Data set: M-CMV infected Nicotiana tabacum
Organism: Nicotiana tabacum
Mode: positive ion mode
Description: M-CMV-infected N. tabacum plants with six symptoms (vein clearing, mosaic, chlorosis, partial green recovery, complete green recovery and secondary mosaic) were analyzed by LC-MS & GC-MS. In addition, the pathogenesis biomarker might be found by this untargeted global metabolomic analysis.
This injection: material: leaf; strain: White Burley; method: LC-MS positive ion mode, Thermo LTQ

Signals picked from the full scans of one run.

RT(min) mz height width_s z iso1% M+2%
4.72 822.2 1.3e4 2 - - -
4.72 734.2 1.3e4 2 - - -
4.72 700.4 1.1e4 3 - - -
4.72 523.4 3.4e4 9 - - -
4.72 223.1 3.3e4 2 - - -
4.72 705.6 1.9e4 3 1 45 -
4.72 510.3 1.3e4 9 - - -
4.73 339.4 4.7e4 2 - - -
4.73 343.3 4.2e4 2 - - -
4.73 338.3 4.0e4 2 - - -
4.73 358.2 1.8e4 3 - - -
4.73 233.2 1.8e4 3 - - -
4.73 101.1 1.4e4 16 - - -
4.73 538.3 1.3e4 6 - - -
4.73 177.1 1.2e4 4 - - -
4.73 794.4 1.1e4 5 - - -
4.73 649.7 1.0e4 11 - - -
4.73 282.3 1.0e4 11 - - -
4.74 365.4 4.7e4 2 1 27 -
4.74 234.2 4.2e4 3 - - -
4.74 179.3 1.9e4 10 - - -
4.74 881.4 1.1e4 3 - - -
4.75 413.4 1.3e4 8 - - -
4.75 617.5 1.2e4 5 - - -
4.75 315.3 1.2e4 4 - - -
4.75 498.6 1.1e4 6 - - -
4.75 287.2 6.2e4 2 - - -
4.75 565.4 1.3e4 4 - - -
4.76 359.3 2.9e4 4 - - -
4.76 469.3 2.9e4 3 - - -
4.76 390.2 1.7e4 4 - - -
4.76 883.5 1.6e4 3 - - -
4.76 518.5 1.3e4 3 - - -
4.76 175.1 1.1e4 12 - - -
4.76 834.5 1.1e4 6 - - -
4.77 821.1 5.5e4 4 - - -
4.77 820.3 4.1e4 2 1 64 -
4.77 831.7 4.1e4 2 1 45 -
4.77 803.4 3.6e4 3 - - -
4.77 457.5 3.2e4 2 1 45 -
4.77 221.1 3.1e4 2 - - -
4.77 215.4 2.9e4 2 - - -
4.77 825.5 2.6e4 2 - - -
4.77 213.2 2.4e4 2 - - -
4.77 817.2 2.4e4 3 - - -
4.77 826.6 2.3e4 4 - - -
4.77 859.4 1.9e4 2 - - -
4.77 866.9 1.9e4 2 - - -
4.77 868.3 1.7e4 2 - - -
4.77 452.3 1.3e4 3 - - -
4.77 843.5 1.3e4 3 - - -
4.77 866.2 1.2e4 3 - - -
4.77 671.6 1.1e4 9 - - -
4.77 824.5 1.0e4 8 - - -
4.77 820.6 5.6e4 2 1 47 -
4.77 442.1 4.4e4 2 1 31 -
4.77 819.9 2.4e4 2 - - -
4.77 849.6 2.2e4 1 1 64 -
4.77 447.4 1.9e4 2 - - -
4.77 296.4 1.8e4 3 - - -
4.77 869.2 1.7e4 3 - - -
4.77 889.6 1.7e4 4 1 45 -
4.77 835.4 1.5e4 3 - - -
4.77 610.5 1.1e4 6 - - -
4.78 340.4 3.8e4 2 - - -
4.78 476.3 1.8e4 6 - - -
4.78 891.4 1.3e4 5 - - -
4.78 609.7 1.2e4 4 - - -
4.78 664.5 1.1e4 6 - - -
4.78 603.4 1.0e4 11 - - -
4.78 743.7 1.0e4 6 - - -
4.79 384.5 1.8e4 2 - - -
4.79 669.1 1.5e4 5 - - -
4.79 861.6 1.3e4 4 - - -
4.79 263.3 1.3e4 2 - - -
4.79 406.6 2.4e4 2 - - -
4.79 689.5 1.7e4 4 - - -
4.79 685.6 1.7e4 9 - - -
4.79 428.4 1.6e4 2 - - -
4.79 473.5 1.6e4 6 - - -
4.79 157.1 1.6e4 25 - - -
4.79 488.4 1.3e4 3 - - -
4.79 566.7 1.1e4 4 - - -
4.80 529.6 3.7e4 3 - - -
4.80 427.4 3.0e4 2 - - -
4.80 415.4 2.7e4 2 - - -
4.80 489.2 2.3e4 2 - - -
4.80 686.3 2.2e4 3 - - -
4.80 272.4 2.2e4 3 - - -
4.80 932.4 2.1e4 5 - - -
4.80 398.2 2.1e4 3 - - -
4.80 519.3 1.4e4 3 - - -
4.80 874.4 1.3e4 6 - - -
4.80 355.6 1.2e4 3 - - -
4.81 851.2 5.2e4 2 1 49 -
4.81 214.3 5.0e4 2 - - -
4.81 545.6 3.5e4 3 1 30 23
4.81 518.2 2.0e4 5 - - -
4.81 880.0 1.6e4 4 - - -
4.81 494.6 1.1e4 3 - - -
4.81 995.4 1.1e4 3 - - -
4.81 633.5 1.1e4 5 - - -
4.81 728.6 1.0e4 6 - - -
4.82 361.4 4.1e4 3 - - -
4.82 356.2 2.4e4 3 - - -
4.82 404.3 1.3e4 5 - - -
4.82 695.6 1.2e4 5 - - -
4.82 643.5 1.1e4 2 - - -
4.82 885.2 1.0e4 5 - - -
4.82 892.4 1.0e4 7 - - -
4.82 673.4 3.3e4 3 - - -
4.82 307.3 2.0e4 3 - - -
4.82 702.4 1.9e4 3 - - -
4.82 593.5 1.2e4 8 - - -
4.82 672.7 1.2e4 4 - - -
4.82 611.5 1.1e4 3 - - -
4.83 227.3 4.6e4 2 - - -
4.83 673.7 4.5e4 4 - - -
4.83 373.3 3.8e4 3 - - -
4.83 294.3 2.6e4 2 - - -
4.83 385.3 2.5e4 2 - - -
4.83 454.3 2.3e4 2 - - -
4.83 220.1 2.2e4 4 - - -
4.83 383.3 1.4e4 3 - - -
4.83 713.3 1.3e4 2 1 48 -
4.84 543.5 2.6e4 6 1 56 -
4.84 459.5 2.0e4 4 - - -
4.84 418.4 1.1e4 7 - - -
4.84 162.1 1.1e4 23 - - -
4.84 334.4 2.6e4 3 - - -
4.84 504.5 2.6e4 3 - - -
4.84 616.5 1.5e4 2 - - -
4.84 506.5 1.4e4 7 - - -
4.84 500.5 1.4e4 3 - - -
4.84 592.9 1.4e4 2 - - -
4.84 502.6 1.4e4 2 - - -
4.84 510.2 1.4e4 3 - - -
4.84 596.4 1.3e4 19 - - -
4.84 723.7 1.3e4 2 - - -
4.84 666.3 1.3e4 4 1 60 -
4.84 690.5 1.1e4 5 - - -
4.85 429.2 3.5e4 1 - - -
4.85 505.5 2.1e4 4 - - -
4.85 461.5 2.0e4 2 - - -
4.85 521.3 1.8e4 7 - - -
4.85 441.3 1.5e4 4 - - -
4.85 522.3 1.4e4 6 - - -
4.86 268.3 3.8e4 2 - - -
4.86 691.6 3.3e4 7 1 52 -
4.86 179.4 2.4e4 5 - - -
4.86 464.3 2.4e4 2 1 48 -
4.86 669.5 1.6e4 9 - - -
4.86 687.4 1.5e4 8 - - -
4.86 456.2 1.4e4 5 - - -
4.86 445.3 1.2e4 6 - - -
4.86 569.5 1.1e4 9 - - -
4.86 612.4 1.1e4 5 - - -
4.86 890.4 1.9e4 2 - - -
4.86 645.5 1.5e4 2 - - -
4.87 588.4 2.9e4 2 - - -
4.87 593.5 2.7e4 1 - - -
4.88 363.4 3.2e4 3 1 37 -
4.88 541.3 2.4e4 5 - - -
4.88 834.4 2.1e4 2 - - -
4.88 300.6 2.0e4 4 - - -
4.88 450.2 1.4e4 3 - - -
4.88 688.4 1.1e4 7 - - -
4.89 509.1 4.1e4 4 - - -
4.89 540.5 2.2e4 4 - - -
4.89 503.1 1.9e4 6 - - -
4.89 538.3 1.1e4 9 - - -
4.89 575.4 1.0e4 13 - - -
4.89 647.7 1.0e4 5 - - -
4.90 790.4 2.0e4 2 - - -
4.90 575.7 1.2e4 8 - - -
4.90 298.3 1.1e4 8 - - -
4.90 581.5 3.8e4 2 1 44 -
4.90 331.3 2.1e4 3 - - -
4.90 576.3 1.9e4 2 - - -
4.90 333.3 1.4e4 3 - - -
4.90 471.2 1.3e4 2 - - -
4.90 649.4 1.1e4 5 - - -
4.90 578.3 1.1e4 3 - - -
4.91 332.4 3.5e4 2 - - -
4.91 523.7 3.1e4 5 - - -
4.91 310.3 2.6e4 2 - - -
4.91 583.6 1.6e4 5 - - -
4.91 589.3 1.6e4 5 - - -
4.91 337.3 1.4e4 9 - - -
4.91 731.7 1.2e4 3 - - -
4.92 319.3 3.2e4 4 - - -
4.92 531.6 2.3e4 2 1 40 -
4.92 461.4 2.0e4 4 - - -
4.92 323.3 2.0e4 3 - - -
4.92 462.6 1.7e4 3 - - -
4.92 315.4 1.3e4 2 - - -
4.92 587.4 1.2e4 6 - - -
4.93 286.5 4.6e4 4 - - -
4.93 322.3 4.4e4 2 - - -
4.93 223.1 3.7e4 2 - - -
4.93 542.1 3.1e4 2 - - -
4.93 462.3 1.3e4 3 - - -
4.93 667.6 1.1e4 5 - - -
4.93 524.3 1.9e4 5 - - -
4.93 614.3 1.9e4 2 - - -
4.93 508.4 1.7e4 8 - - -
4.93 613.4 1.2e4 7 - - -
4.93 552.6 1.2e4 4 - - -
4.93 724.4 1.0e4 5 - - -
4.94 762.5 4.0e4 4 - - -
4.94 729.6 1.6e4 4 - - -
4.94 137.0 1.6e4 14 - - -
4.94 749.4 1.4e4 2 - - -
4.94 386.4 1.3e4 5 - - -
4.94 420.2 1.0e4 5 - - -
4.94 580.2 1.0e4 4 - - -
4.95 763.0 4.3e4 2 - - -
4.95 730.4 1.8e4 2 - - -
4.95 642.7 1.7e4 4 - - -
4.95 537.3 1.7e4 6 - - -
4.95 536.3 1.5e4 3 - - -
4.95 177.1 1.5e4 5 - - -
4.95 689.6 1.4e4 6 - - -
4.95 458.2 1.4e4 2 - - -
4.95 375.4 4.1e4 3 - - -
4.95 213.2 3.7e4 3 - - -
4.95 370.2 3.1e4 4 - - -
4.95 313.3 2.2e4 2 - - -
4.95 684.1 1.8e4 2 - - -
4.95 631.6 1.3e4 12 - - -
4.95 619.7 1.0e4 8 - - -
4.95 747.5 1.0e4 3 - - -
4.96 355.4 4.9e4 3 - - -
4.96 450.3 4.0e4 3 1 34 22
4.96 455.4 3.0e4 3 - - -
4.96 321.4 2.7e4 7 - - -
4.96 554.5 2.1e4 2 - - -
4.96 683.1 2.1e4 2 - - -
4.96 602.3 1.7e4 3 - - -
4.96 876.6 1.5e4 2 - - -
4.96 324.3 1.5e4 11 - - -
4.96 386.7 1.4e4 3 - - -
4.96 854.4 1.1e4 2 - - -
4.96 520.1 1.1e4 3 - - -
4.96 446.3 1.0e4 2 - - -
4.97 599.5 4.6e4 5 1 43 -
4.97 247.3 3.0e4 2 - - -
4.97 764.1 2.2e4 3 1 33 -
4.97 739.6 1.6e4 3 - - -
4.97 882.2 1.3e4 8 - - -
4.97 475.5 1.3e4 3 1 50 -
4.97 725.3 1.2e4 3 - - -
4.97 212.2 1.1e4 30 - - -
4.97 471.3 1.0e4 4 - - -
4.97 542.4 2.9e4 2 - - -
4.97 368.5 2.0e4 4 - - -
4.97 412.6 1.6e4 3 - - -
4.97 522.3 1.3e4 7 - - -
4.97 621.5 1.2e4 12 - - -
4.97 597.5 1.2e4 15 - - -
4.97 470.3 1.1e4 5 - - -
4.97 277.3 1.0e4 7 - - -
4.98 509.6 4.3e4 2 - - -
4.98 401.4 3.5e4 2 - - -
4.98 887.9 3.1e4 2 1 43 -
4.98 396.3 1.7e4 2 - - -
4.98 307.3 1.6e4 2 - - -
4.98 441.4 1.5e4 6 - - -
4.98 341.4 1.3e4 15 - - -
4.98 296.0 1.2e4 4 - - -
4.98 248.2 1.2e4 5 - - -
4.98 877.4 1.1e4 2 - - -
4.98 435.4 1.1e4 5 - - -
4.98 617.5 2.4e4 3 1 43 -
4.98 242.3 1.6e4 3 - - -
4.98 911.8 1.5e4 2 - - -
4.98 615.4 1.4e4 10 - - -
4.98 584.5 1.4e4 4 - - -
4.98 538.1 1.2e4 2 - - -
4.98 588.6 1.2e4 4 - - -
4.98 579.4 1.1e4 6 - - -
4.98 468.3 1.0e4 3 - - -
4.98 577.4 1.0e4 5 - - -
4.99 507.5 4.3e4 3 1 49 -
4.99 443.5 3.6e4 2 1 29 -
4.99 309.3 3.2e4 3 - - -
4.99 857.8 2.2e4 3 1 60 -
4.99 506.8 1.9e4 4 - - -
4.99 300.4 1.8e4 10 - - -
4.99 424.5 1.6e4 2 - - -
4.99 387.5 1.3e4 4 - - -
4.99 670.4 1.2e4 10 - - -
4.99 366.5 1.1e4 7 - - -
5.00 502.0 3.7e4 3 - - -
5.00 343.4 2.9e4 5 - - -
5.00 881.1 2.6e4 4 - - -
5.00 235.1 2.3e4 3 - - -
5.00 438.2 2.3e4 3 - - -
5.00 803.5 2.0e4 2 - - -
5.00 885.7 1.3e4 3 - - -
5.00 299.3 1.1e4 12 - - -
5.01 183.2 6.1e4 2 - - -
5.01 184.2 2.4e4 5 - - -
5.01 810.5 1.4e4 5 - - -
5.01 993.0 5.7e4 2 1 14 -
5.01 461.5 3.9e4 2 1 36 -
5.01 998.2 3.5e4 3 - - -
5.01 456.2 3.3e4 2 - - -
5.01 771.6 2.1e4 2 - - -
5.01 457.5 1.7e4 3 - - -
5.01 601.6 1.4e4 13 - - -
5.01 342.3 1.4e4 11 - - -
5.01 443.1 1.1e4 4 - - -
5.01 460.6 1.1e4 2 - - -
5.01 732.6 1.0e4 3 - - -
5.02 345.4 5.7e4 5 - - -
5.02 291.4 1.8e4 3 - - -
5.02 715.4 1.1e4 5 - - -
5.03 266.2 2.7e4 3 - - -
5.03 271.3 2.5e4 5 - - -
5.03 610.3 2.1e4 3 - - -
5.03 816.7 1.1e4 8 - - -
5.03 523.5 1.0e4 9 - - -
5.03 340.4 3.9e4 3 - - -
5.03 338.3 3.7e4 6 - - -
5.03 314.4 2.0e4 2 - - -
5.03 664.7 1.2e4 3 - - -
5.04 251.3 4.1e4 2 1 27 -
5.04 669.6 3.9e4 3 - - -
5.04 759.4 2.9e4 1 1 48 -
5.04 698.8 2.0e4 3 1 58 -
5.04 673.6 1.4e4 2 - - -
5.04 567.9 1.3e4 3 - - -
5.04 761.4 1.2e4 3 - - -
5.04 440.9 1.2e4 4 - - -
5.04 663.4 1.1e4 5 - - -
5.04 412.4 1.1e4 6 - - -
5.04 882.5 1.0e4 2 - - -
5.05 418.6 4.2e4 1 1 41 -
5.05 313.3 2.3e4 2 - - -
5.05 865.0 2.0e4 2 - - -
5.05 352.4 1.6e4 4 - - -
5.05 671.6 1.3e4 7 - - -
5.05 553.4 1.3e4 3 - - -
5.06 991.5 4.3e4 3 - - -
5.06 365.4 3.7e4 2 - - -
5.06 298.6 2.9e4 2 - - -
5.06 625.6 1.7e4 4 - - -
5.06 337.6 1.6e4 5 - - -
5.06 326.4 1.4e4 14 - - -
5.06 813.7 1.2e4 5 - - -
5.06 580.4 1.2e4 3 - - -
5.06 417.5 1.1e4 5 - - -
5.06 812.5 1.1e4 5 - - -
5.06 706.5 1.1e4 5 - - -
5.06 677.7 1.0e4 5 - - -
5.06 286.5 4.6e4 2 - - -
5.06 293.3 2.4e4 2 - - -
5.06 643.6 2.1e4 2 1 57 -
5.06 421.5 1.9e4 2 - - -
5.06 670.6 1.8e4 3 - - -
5.06 416.2 1.8e4 2 - - -
5.06 639.6 1.6e4 2 - - -
5.07 645.5 3.6e4 2 - - -
5.07 432.2 3.5e4 2 - - -
5.07 257.3 2.5e4 2 - - -
5.07 638.3 2.3e4 3 - - -
5.07 673.3 1.8e4 2 - - -
5.07 939.4 1.8e4 3 - - -
5.07 400.4 1.8e4 2 - - -
5.07 640.3 1.6e4 4 - - -
5.07 222.2 1.3e4 2 - - -
5.08 637.8 1.4e4 2 - - -
5.08 480.5 1.3e4 2 - - -
5.08 392.3 1.1e4 8 - - -
5.08 841.8 1.0e4 4 - - -
5.08 692.7 1.0e4 2 - - -
5.08 425.4 1.0e4 3 - - -
5.08 603.5 2.2e4 4 - - -
5.08 366.4 2.1e4 2 - - -
5.08 539.7 1.5e4 7 - - -
5.08 598.4 1.4e4 4 - - -
5.08 713.6 1.1e4 5 - - -
5.08 520.2 1.0e4 5 - - -
5.09 300.6 1.9e4 3 - - -
5.09 583.6 1.5e4 7 - - -
5.09 485.5 1.2e4 12 - - -
5.09 308.4 1.0e4 5 - - -
5.10 381.3 5.4e4 1 1 28 -
5.10 567.6 2.3e4 2 - - -
5.10 376.5 2.0e4 3 - - -
5.10 568.6 1.6e4 5 - - -
5.10 503.3 1.5e4 8 - - -
5.10 364.3 1.4e4 5 - - -
5.10 655.5 1.2e4 15 1 65 -
5.10 729.7 1.0e4 5 - - -
5.11 359.4 5.8e4 2 - - -
5.11 320.1 2.6e4 2 - - -
5.11 834.4 2.0e4 6 - - -
5.11 878.4 1.6e4 3 - - -
